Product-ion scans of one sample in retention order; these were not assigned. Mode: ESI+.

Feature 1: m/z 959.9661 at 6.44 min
{357.9150, 17}
{383.2303, 11}
{456.9576, 8}
{556.0977, 12}
{619.8560, 7}
{713.9456, 8}
{723.7578, 10}
{734.9058, 9}
{786.2959, 9}
{880.1801, 7}
{881.0512, 4}
{947.0032, 6}
{957.9779, 28}
{958.3678, 5}
{959.9521, 100}

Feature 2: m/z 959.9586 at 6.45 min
{316.9383, 15}
{338.2461, 15}
{472.9572, 9}
{475.9513, 13}
{657.9882, 9}
{713.9337, 8}
{738.1442, 5}
{813.3835, 12}
{825.9420, 7}
{825.9653, 9}
{873.9769, 8}
{886.6986, 10}
{901.4448, 6}
{944.1779, 11}
{956.0479, 6}
{958.0113, 28}
{959.9625, 100}

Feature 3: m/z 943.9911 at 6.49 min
{263.1993, 15}
{323.2337, 9}
{366.8003, 9}
{403.0942, 5}
{408.1686, 4}
{479.2667, 9}
{629.0770, 4}
{761.1600, 10}
{770.2938, 7}
{943.9889, 100}

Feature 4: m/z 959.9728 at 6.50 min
{272.9476, 59}
{302.9438, 32}
{334.0077, 43}
{447.9051, 48}
{448.7612, 53}
{451.4895, 55}
{459.6931, 27}
{546.8354, 41}
{615.9703, 52}
{677.0840, 52}
{713.9405, 27}
{891.1433, 39}
{936.9958, 39}
{957.6230, 17}
{957.9603, 75}
{958.0082, 100}

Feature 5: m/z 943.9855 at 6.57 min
{172.8764, 75}
{232.9028, 82}
{261.1654, 100}
{262.9096, 45}
{343.1927, 64}
{428.9069, 71}
{493.9004, 22}
{579.1185, 49}
{588.9841, 84}
{593.5811, 35}
{656.2303, 60}
{722.0275, 82}
{732.1382, 53}
{792.9694, 38}
{942.2906, 55}

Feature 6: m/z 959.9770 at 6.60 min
{229.9112, 39}
{276.8125, 9}
{280.8813, 25}
{295.1429, 24}
{381.9432, 16}
{448.9148, 19}
{713.9711, 22}
{721.4139, 22}
{726.7246, 30}
{765.0237, 48}
{957.9162, 21}
{957.9935, 100}
{958.4536, 11}

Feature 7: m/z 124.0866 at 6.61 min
{123.0891, 36}
{123.9616, 9}
{124.0365, 31}
{124.0863, 100}

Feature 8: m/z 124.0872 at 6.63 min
{124.0401, 4}
{124.0628, 12}
{124.0871, 100}

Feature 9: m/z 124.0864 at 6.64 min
{102.9583, 23}
{124.0861, 100}

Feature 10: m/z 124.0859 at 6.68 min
{123.0725, 11}
{123.0933, 12}
{124.0856, 100}

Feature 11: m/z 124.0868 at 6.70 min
{124.0874, 100}

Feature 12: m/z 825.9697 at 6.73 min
{163.1456, 5}
{216.9229, 5}
{234.9195, 7}
{249.8963, 7}
{266.8878, 9}
{280.8983, 7}
{317.9605, 6}
{337.2036, 5}
{337.9086, 5}
{338.9511, 7}
{348.9696, 7}
{362.9144, 5}
{376.9133, 2}
{442.8770, 7}
{458.9354, 6}
{469.8957, 4}
{480.8150, 7}
{539.9193, 5}
{551.4750, 9}
{560.9996, 5}
{561.9263, 7}
{581.9427, 8}
{582.9785, 7}
{584.8012, 6}
{586.8794, 4}
{612.1721, 5}
{624.8800, 2}
{628.8145, 5}
{655.9900, 4}
{691.7667, 5}
{693.9204, 6}
{693.9824, 7}
{713.9719, 5}
{783.4002, 3}
{791.0105, 4}
{825.9664, 100}

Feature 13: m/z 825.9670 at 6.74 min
{189.0955, 6}
{227.9259, 6}
{252.9393, 6}
{263.8794, 3}
{263.8991, 7}
{283.0888, 7}
{291.9568, 6}
{299.9298, 5}
{326.7952, 7}
{335.8975, 6}
{339.9053, 6}
{360.8862, 5}
{364.2522, 9}
{368.9210, 5}
{419.9304, 6}
{447.9263, 3}
{449.8080, 7}
{463.7341, 5}
{466.9698, 4}
{467.9900, 7}
{469.9151, 12}
{514.1509, 3}
{547.9252, 5}
{572.0352, 5}
{581.9487, 5}
{583.9202, 3}
{673.8902, 5}
{693.9490, 7}
{694.9614, 3}
{695.9337, 3}
{746.9771, 2}
{768.4766, 3}
{823.0114, 7}
{824.0786, 2}
{825.9634, 100}

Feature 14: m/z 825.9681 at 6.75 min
{104.9704, 9}
{228.8804, 4}
{238.9581, 5}
{244.9381, 5}
{245.8924, 7}
{247.9191, 7}
{263.9139, 7}
{265.0594, 7}
{266.8917, 5}
{270.1258, 5}
{285.2138, 5}
{363.1706, 6}
{404.9450, 6}
{408.9100, 8}
{449.9103, 4}
{468.9332, 5}
{469.9201, 12}
{476.0114, 4}
{531.9157, 6}
{539.9146, 3}
{552.5015, 4}
{583.9200, 7}
{628.3693, 4}
{695.9395, 5}
{711.9277, 3}
{712.9421, 3}
{717.4285, 3}
{719.0564, 5}
{760.9834, 3}
{768.8346, 6}
{776.9945, 5}
{822.9955, 7}
{823.5356, 3}
{825.9649, 100}

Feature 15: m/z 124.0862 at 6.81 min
{115.9670, 11}
{124.0851, 100}

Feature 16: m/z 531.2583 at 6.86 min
{117.0869, 19}
{263.0465, 10}
{278.2181, 12}
{287.0114, 4}
{311.2898, 16}
{375.1753, 11}
{391.8421, 5}
{471.0106, 10}
{531.2596, 100}

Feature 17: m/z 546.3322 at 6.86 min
{164.9280, 20}
{242.9825, 14}
{245.0447, 17}
{263.0476, 89}
{264.0486, 38}
{319.1104, 44}
{375.1407, 17}
{375.1712, 39}
{376.1724, 37}
{431.1962, 18}
{431.2258, 19}
{432.2339, 13}
{464.3017, 9}
{487.2997, 100}
{488.2953, 9}
{489.3094, 12}
{544.3788, 20}

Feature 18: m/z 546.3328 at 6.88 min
{263.0459, 45}
{263.2508, 3}
{264.0459, 7}
{279.1204, 6}
{319.1100, 40}
{327.7674, 10}
{375.1711, 100}
{376.1824, 20}
{376.2059, 14}
{414.2983, 10}
{416.2091, 8}
{431.2356, 21}
{432.2151, 11}
{432.2471, 16}
{487.2951, 52}
{488.2869, 13}
{488.3218, 7}
{489.2880, 9}
{506.3180, 2}
{509.2319, 7}
{546.3264, 6}

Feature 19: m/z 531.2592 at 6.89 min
{243.9140, 9}
{274.7023, 4}
{319.1176, 11}
{420.8937, 4}
{431.1508, 6}
{487.2873, 16}
{490.0741, 7}
{531.2592, 100}

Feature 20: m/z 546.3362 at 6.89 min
{263.0497, 34}
{319.0395, 15}
{319.1085, 62}
{319.7397, 5}
{375.1190, 15}
{375.1741, 100}
{376.1777, 47}
{377.1878, 6}
{431.2099, 10}
{431.2476, 33}
{432.2305, 13}
{448.8169, 12}
{487.3001, 64}
{488.2509, 5}
{488.3109, 31}
{489.3082, 19}
{509.2721, 16}

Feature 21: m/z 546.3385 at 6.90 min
{151.9793, 11}
{263.0444, 34}
{264.0592, 6}
{271.1635, 8}
{282.0579, 5}
{319.1044, 6}
{337.1211, 7}
{351.0918, 3}
{375.1703, 49}
{376.1685, 22}
{377.3422, 7}
{431.2328, 34}
{432.2384, 11}
{433.2449, 7}
{445.2568, 5}
{481.8823, 7}
{484.8556, 4}
{487.1684, 5}
{487.2286, 4}
{487.2995, 100}
{488.3007, 26}
{489.2945, 5}
{503.1141, 4}
{504.9969, 5}
{505.3228, 6}
{509.2753, 5}

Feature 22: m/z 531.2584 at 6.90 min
{263.0439, 13}
{263.0600, 16}
{306.9766, 14}
{376.1798, 12}
{452.1929, 11}
{531.2599, 100}

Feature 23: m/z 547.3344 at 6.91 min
{167.9433, 12}
{175.1352, 6}
{184.9508, 10}
{236.9663, 9}
{263.0541, 47}
{264.0325, 9}
{264.0582, 9}
{283.0638, 3}
{297.0674, 8}
{319.1073, 29}
{320.1028, 12}
{375.1221, 5}
{375.1805, 71}
{377.1950, 8}
{413.8744, 8}
{416.2143, 8}
{427.1915, 7}
{431.2447, 26}
{432.2332, 22}
{432.8457, 9}
{487.2379, 8}
{487.2998, 100}
{488.2991, 39}
{488.4298, 3}
{489.1143, 8}
{489.3120, 11}
{494.3683, 4}
{509.1605, 7}
{509.2802, 30}
{510.2875, 6}
{545.2778, 4}

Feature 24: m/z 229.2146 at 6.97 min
{187.1654, 21}
{229.2151, 100}

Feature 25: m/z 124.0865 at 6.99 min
{124.0370, 13}
{124.0592, 12}
{124.0889, 100}

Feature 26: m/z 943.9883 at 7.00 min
{224.1376, 13}
{611.6797, 10}
{869.2125, 6}
{943.9849, 100}

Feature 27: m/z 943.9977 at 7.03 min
{339.0296, 7}
{373.1741, 6}
{413.1187, 2}
{479.9596, 5}
{767.4360, 4}
{938.2103, 6}
{943.9858, 100}

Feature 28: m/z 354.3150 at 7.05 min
{182.0852, 10}
{195.0948, 21}
{230.1357, 13}
{233.9055, 21}
{236.2448, 15}
{313.2977, 29}
{316.6937, 13}
{316.9861, 17}
{331.3034, 100}
{332.2137, 5}

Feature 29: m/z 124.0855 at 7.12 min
{123.0803, 11}
{124.0855, 100}

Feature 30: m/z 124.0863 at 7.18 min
{123.0879, 20}
{124.0469, 14}
{124.0871, 100}

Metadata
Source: Staphylococcus aureus
MS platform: maXis
Material: bacterial isolate extract
Clinical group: atopic dermatitis
Extract: ethyl acetate/methanol 50/50, SPE Oasis HLB
Title: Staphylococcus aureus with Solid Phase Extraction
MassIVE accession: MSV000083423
